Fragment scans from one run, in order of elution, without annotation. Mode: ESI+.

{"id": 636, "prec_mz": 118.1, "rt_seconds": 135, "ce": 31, "peaks": [[72.1,100]]}

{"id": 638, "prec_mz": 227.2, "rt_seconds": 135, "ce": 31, "peaks": [[100.2,6],[117.2,2],[209.2,100],[210.2,5]]}

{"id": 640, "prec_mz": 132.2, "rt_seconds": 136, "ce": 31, "peaks": [[86.2,100]]}

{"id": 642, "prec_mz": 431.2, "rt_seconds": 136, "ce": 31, "peaks": [[157.1,7],[175.1,4],[203.1,15],[288.2,4],[317.2,4],[335.9,13],[344.7,8],[349.6,10],[350.4,5],[358.9,8],[401.9,5],[413.3,12],[414.4,19],[419.1,100]]}

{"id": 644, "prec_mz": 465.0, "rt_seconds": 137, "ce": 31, "peaks": [[161.1,5],[189.1,9],[286.2,4],[317.4,3],[395.6,9],[400.5,4],[402.0,3],[409.4,5],[438.1,4],[444.2,100],[446.3,6],[447.2,4],[452.9,28],[457.5,3]]}

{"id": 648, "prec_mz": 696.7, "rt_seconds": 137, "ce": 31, "peaks": [[317.3,16],[446.4,19],[536.1,18],[545.0,82],[575.3,17],[602.6,35],[621.9,22],[622.5,16],[631.0,56],[640.1,54],[674.3,28],[678.4,27],[679.0,27],[687.6,100]]}

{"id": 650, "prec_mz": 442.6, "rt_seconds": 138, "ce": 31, "peaks": [[161.2,4],[189.1,9],[334.9,2],[398.6,2],[415.7,2],[421.8,100],[430.4,10]]}

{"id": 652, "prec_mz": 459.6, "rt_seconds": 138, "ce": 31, "peaks": [[156.1,99],[368.1,72],[377.1,24],[393.9,19],[395.2,18],[412.3,21],[427.4,50],[438.4,14],[439.3,14],[443.2,84],[445.3,25],[446.1,81],[450.4,100],[451.0,80]]}

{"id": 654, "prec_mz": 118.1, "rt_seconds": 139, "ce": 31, "peaks": [[72.1,100]]}

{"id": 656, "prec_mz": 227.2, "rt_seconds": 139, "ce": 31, "peaks": [[100.2,6],[209.2,100],[210.2,4]]}

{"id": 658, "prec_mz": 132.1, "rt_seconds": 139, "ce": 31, "peaks": [[86.1,100]]}

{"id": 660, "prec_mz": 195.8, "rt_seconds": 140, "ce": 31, "peaks": [[70.1,2],[89.2,3],[133.2,3],[137.1,4],[149.0,3],[151.1,3],[153.2,2],[154.1,8],[163.9,100],[167.1,2],[177.1,7],[178.1,6],[179.1,3]]}

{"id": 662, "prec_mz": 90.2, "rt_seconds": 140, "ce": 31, "peaks": [[58.1,3],[59.1,3],[61.4,24],[62.1,55],[71.5,5],[72.1,100],[73.2,7]]}

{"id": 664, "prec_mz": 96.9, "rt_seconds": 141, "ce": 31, "peaks": [[55.1,64],[67.2,14],[68.6,13],[69.2,82],[79.1,100],[97.0,13]]}

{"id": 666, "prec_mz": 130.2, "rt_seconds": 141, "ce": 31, "peaks": [[57.1,16],[74.1,100],[75.2,5],[130.2,38]]}

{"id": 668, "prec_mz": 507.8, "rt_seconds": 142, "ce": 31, "peaks": [[195.2,5],[208.2,5],[225.1,40],[226.2,5],[394.9,4],[415.2,5],[446.3,4],[450.7,8],[464.6,14],[465.3,4],[484.5,100],[485.5,12],[489.7,9],[495.7,33]]}

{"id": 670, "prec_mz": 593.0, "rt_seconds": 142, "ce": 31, "peaks": [[215.2,9],[243.1,15],[344.1,4],[445.4,3],[500.4,6],[506.3,30],[512.2,4],[528.3,6],[537.1,3],[546.3,3],[555.1,2],[574.7,16],[575.4,11],[581.0,100]]}

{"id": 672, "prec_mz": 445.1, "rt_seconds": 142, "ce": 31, "peaks": [[215.1,14],[223.2,9],[243.0,23],[253.1,6],[279.0,3],[287.6,3],[385.2,6],[405.2,5],[411.2,24],[427.3,5],[428.9,5],[431.6,31],[436.0,100],[437.0,3]]}

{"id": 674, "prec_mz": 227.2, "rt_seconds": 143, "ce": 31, "peaks": [[100.1,7],[209.2,100]]}

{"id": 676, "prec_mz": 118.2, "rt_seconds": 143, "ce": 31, "peaks": [[72.1,100]]}

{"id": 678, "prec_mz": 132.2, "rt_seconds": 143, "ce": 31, "peaks": [[86.2,100]]}

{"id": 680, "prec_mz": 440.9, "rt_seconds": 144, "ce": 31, "peaks": [[201.1,6],[340.8,100],[384.3,2],[431.8,7]]}

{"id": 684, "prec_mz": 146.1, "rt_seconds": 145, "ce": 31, "peaks": [[85.1,100],[86.1,18],[99.1,9],[100.1,3],[103.1,4],[114.0,2],[118.2,4],[127.0,66],[128.1,22],[129.1,11],[146.2,5]]}

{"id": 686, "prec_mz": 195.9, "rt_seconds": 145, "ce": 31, "peaks": [[89.1,2],[133.2,3],[137.1,2],[151.1,2],[154.2,3],[163.9,100],[177.1,6],[178.1,7]]}

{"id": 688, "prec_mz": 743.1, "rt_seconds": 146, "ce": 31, "peaks": [[514.3,38],[515.0,18],[561.4,33],[567.1,15],[598.9,18],[599.8,8],[604.9,23],[630.4,8],[638.7,10],[641.7,11],[642.3,28],[648.1,100],[680.4,8],[709.2,8]]}

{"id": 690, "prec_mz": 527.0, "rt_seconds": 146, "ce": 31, "peaks": [[156.1,3],[377.1,3],[423.5,7],[441.1,3],[449.4,2],[471.6,2],[475.3,10],[481.1,3],[483.9,6],[490.3,7],[500.3,3],[508.5,3],[509.3,4],[515.0,100]]}

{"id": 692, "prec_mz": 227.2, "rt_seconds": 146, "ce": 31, "peaks": [[100.2,6],[117.2,2],[209.1,100],[210.2,4]]}

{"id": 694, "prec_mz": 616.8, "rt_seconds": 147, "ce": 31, "peaks": [[185.0,16],[543.1,15],[543.8,14],[549.4,100],[555.2,58],[556.1,12],[574.5,16],[586.9,19],[593.0,25],[598.7,13],[604.5,39],[605.2,21],[606.9,23],[607.7,12]]}

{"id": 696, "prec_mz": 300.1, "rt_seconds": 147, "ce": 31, "peaks": [[283.1,100]]}

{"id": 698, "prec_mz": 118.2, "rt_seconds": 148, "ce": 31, "peaks": [[72.1,100]]}

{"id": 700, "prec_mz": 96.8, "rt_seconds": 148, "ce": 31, "peaks": [[55.1,48],[57.2,3],[67.2,3],[68.0,6],[69.1,75],[79.2,100],[97.1,5]]}

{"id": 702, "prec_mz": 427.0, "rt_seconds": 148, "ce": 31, "peaks": [[129.2,18],[130.1,17],[147.2,37],[235.1,9],[242.2,8],[253.1,100],[254.1,11],[260.2,26],[284.6,23],[285.5,11],[334.2,12],[352.3,11],[384.9,69],[418.0,37]]}

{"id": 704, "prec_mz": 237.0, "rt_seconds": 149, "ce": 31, "peaks": [[162.0,100]]}

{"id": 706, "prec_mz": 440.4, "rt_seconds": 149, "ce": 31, "peaks": [[135.1,4],[152.1,37],[153.1,4],[176.2,2],[194.2,3],[223.2,100],[224.2,12],[267.2,3]]}

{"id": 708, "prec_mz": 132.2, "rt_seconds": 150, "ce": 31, "peaks": [[86.3,100]]}

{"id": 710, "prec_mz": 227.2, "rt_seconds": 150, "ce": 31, "peaks": [[100.1,6],[209.2,100],[210.3,2]]}

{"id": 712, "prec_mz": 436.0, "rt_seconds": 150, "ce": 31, "peaks": [[157.2,6],[175.1,4],[203.1,15],[288.4,4],[317.3,5],[342.9,19],[351.9,13],[356.9,11],[365.7,5],[409.0,5],[418.1,9],[421.4,22],[422.4,3],[423.9,100]]}

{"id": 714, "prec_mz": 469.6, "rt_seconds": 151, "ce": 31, "peaks": [[161.2,3],[189.2,10],[286.3,4],[304.2,3],[317.3,4],[398.3,2],[402.3,5],[402.9,3],[407.4,2],[416.2,2],[443.0,6],[446.3,5],[448.9,100],[457.5,30]]}

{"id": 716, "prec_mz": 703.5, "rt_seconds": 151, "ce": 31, "peaks": [[317.2,20],[446.4,15],[543.1,33],[552.1,100],[575.5,20],[609.5,36],[629.1,40],[638.0,69],[647.1,49],[681.4,14],[685.5,35],[686.2,33],[688.5,20],[694.5,92]]}

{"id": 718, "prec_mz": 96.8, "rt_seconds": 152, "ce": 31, "peaks": [[55.1,32],[67.2,4],[67.9,6],[69.1,76],[79.2,100],[97.2,11]]}

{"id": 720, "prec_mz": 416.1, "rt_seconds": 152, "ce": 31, "peaks": [[343.1,4],[399.0,100]]}

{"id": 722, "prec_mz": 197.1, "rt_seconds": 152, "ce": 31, "peaks": [[151.1,8],[164.0,2],[169.1,5],[178.2,9],[179.1,100]]}

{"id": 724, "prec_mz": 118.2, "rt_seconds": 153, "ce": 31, "peaks": [[72.2,100]]}

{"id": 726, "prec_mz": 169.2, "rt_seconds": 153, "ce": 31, "peaks": [[151.1,100],[152.2,3]]}

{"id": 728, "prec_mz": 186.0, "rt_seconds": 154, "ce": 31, "peaks": [[110.0,43],[111.1,8],[112.1,5],[123.2,8],[126.2,10],[139.1,12],[140.2,9],[143.0,6],[157.2,11],[158.2,7],[167.1,44],[168.1,29],[169.1,100],[170.1,24]]}

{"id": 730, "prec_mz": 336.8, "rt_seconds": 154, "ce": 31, "peaks": [[212.1,8],[278.1,21],[290.3,7],[292.2,6],[293.1,6],[294.2,9],[295.2,100],[304.3,5],[308.3,6],[309.2,10],[310.2,17],[318.2,7],[319.1,16],[320.1,8]]}

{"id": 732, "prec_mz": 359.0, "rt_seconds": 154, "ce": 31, "peaks": [[190.1,75],[191.1,100],[192.1,2],[194.1,4],[328.2,3],[329.1,11],[330.1,8],[340.2,3],[341.2,23],[342.2,16],[359.1,4]]}

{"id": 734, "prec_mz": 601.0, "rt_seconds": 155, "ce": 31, "peaks": [[415.2,13],[416.1,17],[417.2,19],[435.0,59],[467.2,22],[484.5,100],[535.0,14],[538.2,14],[542.0,18],[571.7,16],[581.7,16],[587.7,35],[590.3,28],[591.2,43]]}

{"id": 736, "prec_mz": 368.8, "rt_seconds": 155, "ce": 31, "peaks": [[110.2,4],[184.2,7],[185.2,100],[284.1,3],[295.2,6],[309.2,5],[321.9,6],[324.1,9],[338.1,15],[340.1,3],[341.2,24],[346.8,4],[350.1,4],[351.2,10]]}

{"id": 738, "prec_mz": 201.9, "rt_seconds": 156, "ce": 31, "peaks": [[111.1,9],[129.0,13],[142.1,16],[143.3,11],[155.2,7],[156.1,17],[157.2,8],[159.1,100],[160.1,12],[169.0,6],[173.0,7],[183.1,25],[184.2,40],[185.1,19]]}

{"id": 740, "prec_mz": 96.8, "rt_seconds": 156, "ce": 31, "peaks": [[54.1,3],[55.1,52],[66.9,15],[69.1,100],[79.2,92]]}

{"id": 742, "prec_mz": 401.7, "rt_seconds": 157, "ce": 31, "peaks": [[194.2,18],[334.3,21],[343.2,15],[357.1,29],[358.2,48],[359.6,31],[360.3,49],[373.0,31],[373.9,29],[382.9,28],[384.1,68],[385.2,100],[390.6,21],[394.0,16]]}

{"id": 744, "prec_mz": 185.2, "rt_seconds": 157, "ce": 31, "peaks": [[109.2,9],[110.1,100],[166.2,3],[167.1,30]]}

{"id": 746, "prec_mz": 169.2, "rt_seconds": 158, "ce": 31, "peaks": [[150.1,15],[151.1,100]]}

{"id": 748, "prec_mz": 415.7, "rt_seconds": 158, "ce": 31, "peaks": [[326.9,3],[329.2,9],[338.2,6],[339.2,4],[343.2,4],[355.1,18],[356.0,100],[385.1,4],[397.1,33],[398.1,28],[399.0,18],[403.0,7],[405.6,3],[407.8,6]]}

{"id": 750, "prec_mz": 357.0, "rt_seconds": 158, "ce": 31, "peaks": [[234.1,8],[242.3,15],[260.3,20],[269.8,25],[283.8,10],[292.3,22],[300.9,9],[325.3,40],[333.8,13],[338.9,20],[340.1,100],[344.7,9],[347.8,61],[350.4,12]]}

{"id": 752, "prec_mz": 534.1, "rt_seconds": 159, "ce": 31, "peaks": [[253.2,2],[334.2,3],[352.3,3],[427.0,98],[427.9,5],[467.2,6],[475.5,3],[484.6,23],[485.4,2],[494.6,9],[516.2,8],[516.9,4],[525.0,100],[526.0,7]]}

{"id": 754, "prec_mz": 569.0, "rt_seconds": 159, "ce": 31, "peaks": [[194.2,4],[223.1,100],[224.2,17],[447.3,9],[448.3,2],[494.7,2],[511.0,20],[516.9,8],[527.5,3],[529.7,2],[535.9,12],[546.2,6],[554.7,3],[556.9,13]]}

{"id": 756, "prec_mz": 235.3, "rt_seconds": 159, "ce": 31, "peaks": [[86.1,100],[87.1,4]]}

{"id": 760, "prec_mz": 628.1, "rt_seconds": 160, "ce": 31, "peaks": [[201.2,71],[229.1,48],[260.2,26],[357.1,21],[541.4,21],[556.4,100],[557.1,26],[578.9,57],[581.7,33],[582.4,78],[599.3,27],[602.6,30],[614.3,25],[618.8,72]]}

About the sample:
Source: Rattus norvegicus
Mass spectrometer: Thermo Q Exactive Orbitrap
Material: brain tissue
Method: positive mode, reversed phase C18-PFP
This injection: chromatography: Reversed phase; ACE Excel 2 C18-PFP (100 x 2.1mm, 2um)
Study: Cocaine administration and withdrawal
Accession: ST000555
